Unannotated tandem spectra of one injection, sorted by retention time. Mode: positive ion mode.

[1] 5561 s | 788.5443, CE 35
major [> 15 %]: 603.548, 604.522

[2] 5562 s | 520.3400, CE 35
major [> 15 %]: 184.096, 502.452, 503.430

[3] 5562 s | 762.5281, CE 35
major [> 15 %]: 577.549
minor [≤ 15 %]: 745.478

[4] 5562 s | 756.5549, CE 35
major [> 15 %]: 343.317, 347.816, 479.359, 590.537, 642.157, 670.311, 679.834, 723.751, 739.415
minor [≤ 15 %]: 225.022, 497.507, 501.202, 519.435, 537.460, 563.646, 583.301, 654.374, 740.523

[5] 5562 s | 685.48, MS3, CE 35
major [> 15 %]: 502.610, 626.409
minor [≤ 15 %]: 614.419, 650.966

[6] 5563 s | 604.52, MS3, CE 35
major [> 15 %]: 189.100, 262.992, 265.308, 319.232, 320.460, 341.495, 529.671, 530.407, 585.977
minor [≤ 15 %]: 204.205, 256.186, 369.799, 502.341, 531.044, 548.767

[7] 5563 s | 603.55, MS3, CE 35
major [> 15 %]: 201.236, 207.360, 245.441, 263.324, 265.523, 266.878, 319.332, 325.525, 339.324, 341.567, 529.403
minor [≤ 15 %]: 255.296, 321.356, 335.521, 493.443

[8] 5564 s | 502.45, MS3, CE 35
major [> 15 %]: 443.239, 444.352

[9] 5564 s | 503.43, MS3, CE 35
major [> 15 %]: 443.434, 444.402
minor [≤ 15 %]: 280.552, 320.278

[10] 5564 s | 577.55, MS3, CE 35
major [> 15 %]: 265.359, 317.098, 334.982

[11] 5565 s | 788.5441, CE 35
major [> 15 %]: 603.516

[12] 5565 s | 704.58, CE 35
major [> 15 %]: 563.559, 685.442, 686.491
minor [≤ 15 %]: 298.000, 626.058

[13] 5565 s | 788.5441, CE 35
major [> 15 %]: 603.597, 604.537

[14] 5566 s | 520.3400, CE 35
major [> 15 %]: 184.043, 502.377, 503.456

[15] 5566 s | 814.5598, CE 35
major [> 15 %]: 629.578
minor [≤ 15 %]: 664.646, 796.549

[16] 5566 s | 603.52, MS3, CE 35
major [> 15 %]: 245.314, 247.016, 263.267, 265.292, 267.339, 301.287, 319.364, 529.524
minor [≤ 15 %]: 178.889, 189.178, 190.981, 230.836, 233.450, 235.272, 237.268, 283.575, 337.312, 403.640, 469.947, 493.960, 511.683

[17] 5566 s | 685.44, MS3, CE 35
major [> 15 %]: 502.467, 626.413

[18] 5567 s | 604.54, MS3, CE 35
major [> 15 %]: 179.117, 206.002, 246.191, 248.141, 258.137, 263.244, 264.196, 265.441, 266.218, 268.191, 274.173, 276.250, 319.390, 320.125, 341.457, 393.988, 494.751, 502.976, 512.777, 530.636
minor [≤ 15 %]: 267.172

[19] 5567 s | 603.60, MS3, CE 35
major [> 15 %]: 263.200, 512.415

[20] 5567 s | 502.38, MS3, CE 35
major [> 15 %]: 443.294
minor [≤ 15 %]: 162.944, 444.305

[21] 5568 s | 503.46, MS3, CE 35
major [> 15 %]: 444.342
minor [≤ 15 %]: 280.205, 443.134

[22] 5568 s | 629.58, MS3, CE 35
major [> 15 %]: 187.366, 271.504, 289.030, 339.363, 345.441, 396.829, 555.651
minor [≤ 15 %]: 228.972, 233.121, 267.388, 275.125, 293.591, 343.023, 556.286

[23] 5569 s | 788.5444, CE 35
major [> 15 %]: 603.516

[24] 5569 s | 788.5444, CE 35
major [> 15 %]: 603.629, 604.560

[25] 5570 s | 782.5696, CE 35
major [> 15 %]: 262.021, 334.187, 444.355, 496.421, 500.283, 504.371, 518.843, 522.739, 526.572, 544.713, 572.500, 684.309, 706.339, 715.325, 718.584, 722.192, 723.213, 724.177, 750.447
minor [≤ 15 %]: 489.324, 597.661, 640.483

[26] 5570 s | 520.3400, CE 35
major [> 15 %]: 184.020, 502.480, 503.501

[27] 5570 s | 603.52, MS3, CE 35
major [> 15 %]: 223.241, 247.201, 263.179, 265.297, 319.384, 321.271, 341.436, 377.827, 382.541
minor [≤ 15 %]: 189.142, 191.278, 217.297, 275.203, 283.195, 325.396, 389.802, 400.430, 403.168, 511.880, 529.382

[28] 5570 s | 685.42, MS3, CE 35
major [> 15 %]: 626.472
minor [≤ 15 %]: 502.725

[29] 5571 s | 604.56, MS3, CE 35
major [> 15 %]: 176.414, 182.177, 210.081, 264.516, 265.328, 281.031, 341.259, 342.486

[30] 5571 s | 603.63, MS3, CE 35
major [> 15 %]: 265.298, 325.532, 471.038, 529.508

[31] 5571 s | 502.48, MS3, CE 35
major [> 15 %]: 443.306, 444.333

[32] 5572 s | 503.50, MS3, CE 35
major [> 15 %]: 443.422, 444.404
minor [≤ 15 %]: 162.860

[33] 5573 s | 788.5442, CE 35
major [> 15 %]: 603.502

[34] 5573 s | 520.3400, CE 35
major [> 15 %]: 184.076, 502.483

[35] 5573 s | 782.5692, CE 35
major [> 15 %]: 262.090, 342.018, 478.415, 500.441, 504.557, 520.238, 522.329, 665.640, 747.566
minor [≤ 15 %]: 272.846, 393.050, 469.465, 502.256, 526.286, 544.223, 545.788, 563.712, 599.338, 622.859, 640.486, 678.928, 683.780, 739.448, 751.490

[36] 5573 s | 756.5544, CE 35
major [> 15 %]: 500.395, 517.673, 520.676, 548.712, 616.838, 700.812, 739.216

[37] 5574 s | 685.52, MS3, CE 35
major [> 15 %]: 502.502, 626.235
minor [≤ 15 %]: 398.970, 414.709, 626.912

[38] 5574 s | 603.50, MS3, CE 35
major [> 15 %]: 243.147, 245.115, 247.074, 263.158, 265.373, 301.514, 318.906, 323.491, 341.456, 369.255, 411.384, 529.644
minor [≤ 15 %]: 175.206, 176.842, 249.284, 339.317, 547.334

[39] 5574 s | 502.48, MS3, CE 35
major [> 15 %]: 443.292

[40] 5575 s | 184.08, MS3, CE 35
major [> 15 %]: 86.010, 124.907
minor [≤ 15 %]: 59.964

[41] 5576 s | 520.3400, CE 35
major [> 15 %]: 184.068, 502.408

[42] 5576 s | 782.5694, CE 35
major [> 15 %]: 261.937, 277.064, 344.208, 421.212, 484.392, 537.167, 599.590, 637.492, 640.131, 747.246, 754.887, 763.459, 765.032

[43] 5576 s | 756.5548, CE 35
major [> 15 %]: 309.100, 389.263, 419.162, 478.575, 496.404, 499.679, 567.617, 613.885, 614.689, 615.614, 739.201
minor [≤ 15 %]: 390.677, 433.781, 451.364, 457.454, 473.231, 488.657, 543.369, 548.439, 565.629, 639.873, 664.708, 697.174, 706.574, 707.797

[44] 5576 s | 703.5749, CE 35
major [> 15 %]: 686.452, 687.526
minor [≤ 15 %]: 231.027, 267.220, 378.275, 419.369, 441.474, 448.468, 520.770, 521.517, 538.300, 543.721, 563.422, 661.599, 667.449

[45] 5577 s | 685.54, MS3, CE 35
major [> 15 %]: 502.669, 517.068, 626.460
minor [≤ 15 %]: 533.518

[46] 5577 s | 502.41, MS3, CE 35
major [> 15 %]: 443.283
minor [≤ 15 %]: 163.050

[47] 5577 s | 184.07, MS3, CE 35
major [> 15 %]: 86.038, 124.810
minor [≤ 15 %]: 166.081

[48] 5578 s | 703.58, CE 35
major [> 15 %]: 685.499
minor [≤ 15 %]: 577.479

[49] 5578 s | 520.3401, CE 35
major [> 15 %]: 184.036, 502.399

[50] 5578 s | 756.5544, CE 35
major [> 15 %]: 496.546, 565.673, 571.613, 614.537, 615.491, 738.237
minor [≤ 15 %]: 316.283, 397.375, 431.824, 478.871, 500.280, 502.440, 518.050, 539.425, 547.364, 627.459, 629.212, 668.427, 697.654

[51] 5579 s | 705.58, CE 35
major [> 15 %]: 686.459, 687.667
minor [≤ 15 %]: 339.339, 341.230, 488.712, 563.579, 564.505, 627.068, 628.618, 662.528

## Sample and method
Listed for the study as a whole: food metagenome, blank sample
Instrument: LTQ-FT (Thermo Fisher Scientific)
Run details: food: Bread; organism: food metagenome
Data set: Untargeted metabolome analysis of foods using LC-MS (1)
